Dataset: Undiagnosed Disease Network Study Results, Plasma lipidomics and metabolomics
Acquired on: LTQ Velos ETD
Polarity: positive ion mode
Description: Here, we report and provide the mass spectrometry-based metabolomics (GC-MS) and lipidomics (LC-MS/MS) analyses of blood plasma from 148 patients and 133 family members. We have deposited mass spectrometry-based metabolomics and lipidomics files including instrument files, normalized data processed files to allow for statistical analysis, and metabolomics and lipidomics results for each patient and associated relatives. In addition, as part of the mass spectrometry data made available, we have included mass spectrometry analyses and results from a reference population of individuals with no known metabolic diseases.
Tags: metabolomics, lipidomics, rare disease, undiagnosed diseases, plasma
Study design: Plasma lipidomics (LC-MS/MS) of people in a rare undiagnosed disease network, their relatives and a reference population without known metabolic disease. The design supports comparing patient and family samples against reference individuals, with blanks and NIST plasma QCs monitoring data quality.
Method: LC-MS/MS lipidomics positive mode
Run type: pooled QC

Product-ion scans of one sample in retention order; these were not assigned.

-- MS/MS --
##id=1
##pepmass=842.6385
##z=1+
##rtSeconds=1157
Mass	RA
784.606	27.6
783.483	100.0
659.595	12.2

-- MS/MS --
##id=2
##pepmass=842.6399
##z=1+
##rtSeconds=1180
Mass	RA
784.643	95.6
783.557	100.0
782.651	19.1
657.490	5.6
550.356	4.6
184.095	27.7

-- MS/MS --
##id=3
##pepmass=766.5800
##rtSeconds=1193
Mass	RA
707.528	21.6
706.571	53.3
705.592	5.1
625.545	100.0
586.621	4.1
184.062	16.7

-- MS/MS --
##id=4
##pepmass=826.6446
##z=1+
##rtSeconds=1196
Mass	RA
480.121	7.0
424.657	7.3
363.889	6.4
342.664	6.3
342.110	6.8
302.759	6.6
278.709	6.1
270.059	6.3
239.854	6.8
186.077	6.0
185.078	10.6
184.074	100.0
116.876	6.1
108.108	6.7

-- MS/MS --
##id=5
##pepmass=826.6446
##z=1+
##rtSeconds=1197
Mass	RA
826.636	87.5
808.761	13.1
806.352	5.4
794.593	11.3
791.636	8.3
790.620	5.7
768.636	44.9
767.557	100.0
671.577	6.3
643.599	6.6
641.744	11.7
464.474	18.5
462.422	7.6
184.131	15.0

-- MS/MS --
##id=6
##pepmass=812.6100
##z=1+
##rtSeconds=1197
Mass	RA
753.506	10.7
752.503	19.0
185.034	17.7
184.045	100.0

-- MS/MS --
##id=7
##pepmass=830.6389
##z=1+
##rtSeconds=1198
Mass	RA
771.556	20.6
647.563	100.0
647.432	15.2
646.554	12.3
184.074	41.7
146.982	18.1

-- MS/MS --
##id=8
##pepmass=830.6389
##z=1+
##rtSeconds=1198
Mass	RA
794.755	4.2
772.647	17.1
771.610	100.0
770.839	11.9
647.477	12.9

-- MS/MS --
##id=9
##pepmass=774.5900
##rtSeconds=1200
Mass	RA
730.503	4.3
390.215	16.3
385.276	4.8
186.084	5.0
185.043	20.5
184.045	100.0

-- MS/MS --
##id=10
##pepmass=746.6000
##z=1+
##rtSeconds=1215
Mass	RA
703.588	100.0
623.571	7.1
605.562	15.6
386.248	6.5
186.082	5.3
185.074	16.9
184.082	83.0

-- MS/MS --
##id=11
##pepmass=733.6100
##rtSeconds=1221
Mass	RA
186.078	10.5
185.077	26.6
184.074	100.0

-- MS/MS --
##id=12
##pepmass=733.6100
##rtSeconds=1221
Mass	RA
715.590	17.8
186.054	13.9
185.058	32.2
184.064	100.0

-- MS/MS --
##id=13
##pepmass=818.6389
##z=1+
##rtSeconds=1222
Mass	RA
761.214	4.8
760.602	100.0
759.511	14.1
184.076	21.7

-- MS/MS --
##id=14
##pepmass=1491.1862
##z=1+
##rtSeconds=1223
Mass	RA
943.705	100.0
943.086	8.3
774.670	8.9
760.624	81.5
731.617	58.3

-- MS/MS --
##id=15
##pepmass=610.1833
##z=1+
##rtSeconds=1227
Mass	RA
418.997	5.3
415.038	10.4
400.986	14.1
355.071	100.0
344.978	4.2
299.063	15.1
285.010	22.9
281.052	17.5
267.000	8.8
239.096	11.0
221.085	28.4
149.045	14.9

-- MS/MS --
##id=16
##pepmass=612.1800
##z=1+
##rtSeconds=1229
Mass	RA
417.036	13.0
402.984	18.0
357.069	100.0
356.072	56.9
355.071	74.2
299.062	16.5
287.007	15.7
286.011	14.1
285.010	25.6
281.052	17.6
239.096	12.4
223.082	13.9
221.085	39.7
149.045	24.3

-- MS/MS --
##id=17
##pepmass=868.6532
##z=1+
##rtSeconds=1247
Mass	RA
810.679	100.0
809.666	17.8
808.590	15.6
502.417	5.5

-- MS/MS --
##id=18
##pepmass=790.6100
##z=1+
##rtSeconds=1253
Mass	RA
187.082	8.5
186.078	42.0
185.077	42.7
184.074	100.0

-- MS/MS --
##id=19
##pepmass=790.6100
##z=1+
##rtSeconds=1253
Mass	RA
187.070	8.2
186.090	37.3
185.077	40.3
184.062	100.0

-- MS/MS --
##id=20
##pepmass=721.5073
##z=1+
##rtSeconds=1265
Mass	RA
704.560	5.0
703.131	5.4
668.452	5.6
663.725	6.6
661.659	4.9
597.710	15.6
596.743	8.3
577.605	6.1
512.346	6.1
482.431	4.8
420.436	7.0
281.323	8.7
185.173	12.7
184.069	100.0

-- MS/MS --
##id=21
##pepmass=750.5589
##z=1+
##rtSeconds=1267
Mass	RA
626.521	4.9
387.290	5.9
186.078	7.6
185.078	24.0
184.074	100.0
146.982	9.7

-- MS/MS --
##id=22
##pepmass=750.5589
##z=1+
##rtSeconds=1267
Mass	RA
732.692	8.4
707.704	5.2
706.618	6.5
663.618	11.3
651.573	6.1
626.614	51.0
625.601	75.6
392.339	16.4
390.295	10.6
387.291	9.9
364.303	20.7
186.139	6.0
185.071	19.2
184.062	100.0

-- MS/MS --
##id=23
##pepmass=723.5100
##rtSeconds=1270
Mass	RA
706.608	21.4
705.775	37.9
679.596	8.7
665.495	10.1
664.542	100.0
663.520	69.6
625.642	56.0
608.436	7.7
599.602	66.6
598.582	56.2
593.386	11.2
576.560	9.4
186.127	7.6
184.154	27.5

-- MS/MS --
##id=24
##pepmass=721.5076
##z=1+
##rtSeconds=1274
Mass	RA
186.078	14.6
185.077	27.0
184.074	100.0

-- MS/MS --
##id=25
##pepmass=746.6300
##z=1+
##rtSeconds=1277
Mass	RA
728.698	9.2
605.580	67.4
604.607	12.4
603.581	7.3
185.077	16.3
184.036	100.0

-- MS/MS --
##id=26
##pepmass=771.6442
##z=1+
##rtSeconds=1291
Mass	RA
753.732	12.7
712.615	5.8
711.646	21.8
184.049	100.0

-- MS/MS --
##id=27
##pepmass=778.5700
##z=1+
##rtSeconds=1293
Mass	RA
760.607	40.7
759.599	23.7
748.870	4.1
637.687	5.2
394.296	35.6
393.287	100.0
392.307	85.7
390.302	84.8
389.304	30.9
387.310	15.9
386.310	32.4
385.280	22.7

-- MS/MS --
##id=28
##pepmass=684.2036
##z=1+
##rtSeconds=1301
Mass	RA
475.005	8.1
429.090	45.1
400.986	16.3
359.030	87.7
355.071	73.9
341.019	100.0
299.063	15.8
285.010	21.3
281.052	17.5
267.000	7.7
239.096	17.5
225.044	32.3
221.085	48.8
149.045	32.5

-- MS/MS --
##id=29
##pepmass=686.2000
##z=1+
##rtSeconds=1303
Mass	RA
431.088	53.3
429.090	28.5
361.028	88.6
360.030	52.4
359.030	90.4
357.069	64.3
356.072	43.2
355.071	73.0
343.017	92.8
342.019	57.9
341.019	100.0
225.044	50.4
221.085	70.6
149.045	59.8

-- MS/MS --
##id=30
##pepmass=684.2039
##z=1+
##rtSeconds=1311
Mass	RA
475.004	8.3
429.090	40.7
400.986	17.7
359.029	89.8
355.071	70.0
341.019	100.0
299.062	14.9
285.010	20.3
281.051	18.3
239.096	16.8
225.044	30.4
223.065	7.9
221.085	47.0
149.045	35.0

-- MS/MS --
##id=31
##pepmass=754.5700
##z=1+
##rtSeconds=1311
Mass	RA
736.685	35.6
735.711	12.0
394.316	52.8
393.327	100.0
392.348	67.8
363.348	14.8
362.292	23.0
361.330	14.8

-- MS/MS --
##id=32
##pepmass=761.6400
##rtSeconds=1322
Mass	RA
743.773	17.4
742.898	6.1
186.132	10.0
185.062	28.4
184.078	100.0

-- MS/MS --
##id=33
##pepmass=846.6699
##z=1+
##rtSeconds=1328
Mass	RA
837.332	5.4
788.683	100.0
787.582	30.8
661.665	18.6

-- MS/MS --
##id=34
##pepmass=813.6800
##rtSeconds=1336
Mass	RA
795.729	13.7
794.751	12.9
186.093	6.2
185.060	18.3
184.050	100.0

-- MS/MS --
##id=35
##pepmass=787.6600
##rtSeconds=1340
Mass	RA
769.695	15.2
768.762	6.0
186.116	5.3
185.046	21.2
184.040	100.0

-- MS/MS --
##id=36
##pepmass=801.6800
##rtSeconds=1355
Mass	RA
783.758	8.0
782.760	17.1
185.039	16.3
184.072	100.0

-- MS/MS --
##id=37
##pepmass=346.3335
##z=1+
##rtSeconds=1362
Mass	RA
328.328	8.4
272.314	100.0
254.288	56.2
150.196	4.2
149.126	11.5
135.104	19.7
123.146	4.2
122.071	4.7
121.123	19.0
100.121	4.5
99.095	5.8
97.117	8.2
84.063	4.3

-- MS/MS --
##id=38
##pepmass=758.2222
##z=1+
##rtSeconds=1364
Mass	RA
429.090	14.8
415.038	59.0
359.029	63.9
355.071	47.0
344.978	20.9
341.019	72.1
299.063	84.3
285.010	16.9
281.052	100.0
239.096	17.7
225.044	35.2
221.085	51.0
184.074	24.4
149.045	68.2

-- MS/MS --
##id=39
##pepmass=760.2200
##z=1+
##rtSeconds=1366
Mass	RA
417.036	48.1
415.038	36.0
361.027	40.9
359.029	52.0
343.017	41.7
341.019	56.5
301.060	44.8
299.062	82.2
283.049	51.8
281.052	96.2
225.044	38.1
221.085	60.6
184.074	62.0
149.045	100.0

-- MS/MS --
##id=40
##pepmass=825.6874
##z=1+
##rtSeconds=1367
Mass	RA
807.718	24.5
795.934	4.2
766.591	31.0
765.642	15.0
184.059	100.0

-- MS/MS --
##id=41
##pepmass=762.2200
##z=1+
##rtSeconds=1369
Mass	RA
638.586	100.0
417.036	4.2
343.017	4.6
301.060	5.4
299.062	4.3
294.316	5.4
283.049	6.3
281.052	5.4
184.074	18.1
149.045	7.4
146.982	15.0

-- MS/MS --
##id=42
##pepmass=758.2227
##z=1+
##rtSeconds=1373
Mass	RA
429.090	10.8
415.038	39.2
359.029	45.1
355.071	33.8
344.978	15.4
341.019	48.3
299.063	60.8
285.011	12.1
281.052	72.5
239.096	11.3
225.044	22.9
221.085	34.3
184.074	100.0
149.045	53.0

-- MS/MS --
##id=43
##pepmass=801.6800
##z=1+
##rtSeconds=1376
Mass	RA
783.681	6.9
782.690	14.0
185.030	14.9
184.052	100.0

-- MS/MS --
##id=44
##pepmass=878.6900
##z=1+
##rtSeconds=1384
Mass	RA
819.729	8.4
818.656	7.0
694.682	4.2
186.150	4.9
185.121	20.8
184.051	100.0

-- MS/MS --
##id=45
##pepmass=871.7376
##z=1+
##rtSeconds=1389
Mass	RA
854.866	6.8
853.836	5.6
853.178	5.3
835.827	14.8
813.798	17.5
812.639	50.2
811.735	9.8
689.735	6.9
688.635	100.0
687.705	8.5
633.502	7.7

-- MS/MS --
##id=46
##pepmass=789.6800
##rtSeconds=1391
Mass	RA
771.776	8.0
770.793	16.9
185.054	17.6
184.065	100.0

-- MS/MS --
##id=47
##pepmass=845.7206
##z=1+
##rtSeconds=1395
Mass	RA
613.608	8.5
612.609	10.7
522.328	4.9
521.829	13.8
521.332	9.3
492.296	5.2
491.800	4.8
264.270	5.6
186.077	4.1
185.078	7.0
184.074	100.0
104.107	14.6

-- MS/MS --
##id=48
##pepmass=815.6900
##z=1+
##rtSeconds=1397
Mass	RA
797.777	30.7
186.082	8.7
185.081	26.5
184.065	100.0

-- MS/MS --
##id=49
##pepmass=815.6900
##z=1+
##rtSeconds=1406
Mass	RA
797.736	28.4
186.048	7.7
185.038	25.6
184.042	100.0

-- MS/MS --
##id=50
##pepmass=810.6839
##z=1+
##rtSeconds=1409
Mass	RA
752.588	15.9
751.583	14.5
628.596	33.2
627.589	36.9
626.584	6.3
185.078	6.7
184.074	100.0
146.982	11.2

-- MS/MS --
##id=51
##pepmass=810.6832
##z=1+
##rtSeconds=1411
Mass	RA
751.583	23.1
750.578	12.2
627.590	63.8
626.585	45.0
264.270	9.0
184.074	100.0
146.982	15.3

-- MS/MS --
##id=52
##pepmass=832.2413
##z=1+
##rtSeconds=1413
Mass	RA
415.038	24.1
400.986	12.6
359.030	19.6
355.071	100.0
344.978	8.9
341.019	23.5
299.063	36.9
285.010	22.2
281.052	42.2
267.000	8.9
239.096	15.7
225.044	18.8
221.085	44.6
149.045	31.3

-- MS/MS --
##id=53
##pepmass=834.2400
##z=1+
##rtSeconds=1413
Mass	RA
417.036	24.2
359.030	22.2
357.069	80.4
356.072	55.5
355.071	100.0
341.018	20.9
299.063	44.0
285.010	32.3
283.049	21.1
281.052	51.0
239.095	23.9
225.044	21.4
221.085	66.0
149.045	60.6

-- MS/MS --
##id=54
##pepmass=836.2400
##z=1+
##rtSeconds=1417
Mass	RA
777.602	4.4
776.596	33.7
653.607	10.7
652.603	100.0
184.074	15.4
146.982	10.9

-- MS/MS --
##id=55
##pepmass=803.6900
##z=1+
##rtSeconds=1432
Mass	RA
785.799	9.5
784.811	11.7
185.062	17.5
184.082	100.0

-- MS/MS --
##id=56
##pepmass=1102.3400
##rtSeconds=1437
Mass	RA
311.099	7.2
239.077	14.5
238.081	21.2
237.080	100.0
223.064	5.5
163.061	4.0

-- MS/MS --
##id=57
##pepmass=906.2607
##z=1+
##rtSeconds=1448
Mass	RA
429.090	31.1
415.038	19.9
400.986	17.7
359.029	67.2
355.071	100.0
341.019	71.9
299.063	38.3
285.010	28.4
281.052	45.8
239.096	23.4
225.044	37.0
221.085	65.0
184.074	21.1
149.045	45.6

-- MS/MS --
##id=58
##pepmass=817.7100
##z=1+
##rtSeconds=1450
Mass	RA
799.752	26.1
798.798	6.0
186.062	10.0
185.052	24.7
184.038	100.0

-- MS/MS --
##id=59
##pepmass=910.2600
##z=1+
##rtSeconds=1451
Mass	RA
361.027	63.7
360.030	40.7
358.069	39.6
357.069	100.0
356.072	59.8
355.071	66.7
343.017	74.9
342.019	40.3
341.018	42.5
281.051	46.4
225.044	52.8
222.085	42.3
221.085	86.0
149.045	80.8

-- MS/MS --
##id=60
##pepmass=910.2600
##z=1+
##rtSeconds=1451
Mass	RA
893.098	18.4
891.893	14.0
433.166	30.3
432.155	39.6
431.116	100.0
430.118	39.7
429.113	36.7
359.132	14.7
358.105	17.2
357.093	35.7
356.133	22.7
355.073	30.1
343.093	17.1
341.047	15.8
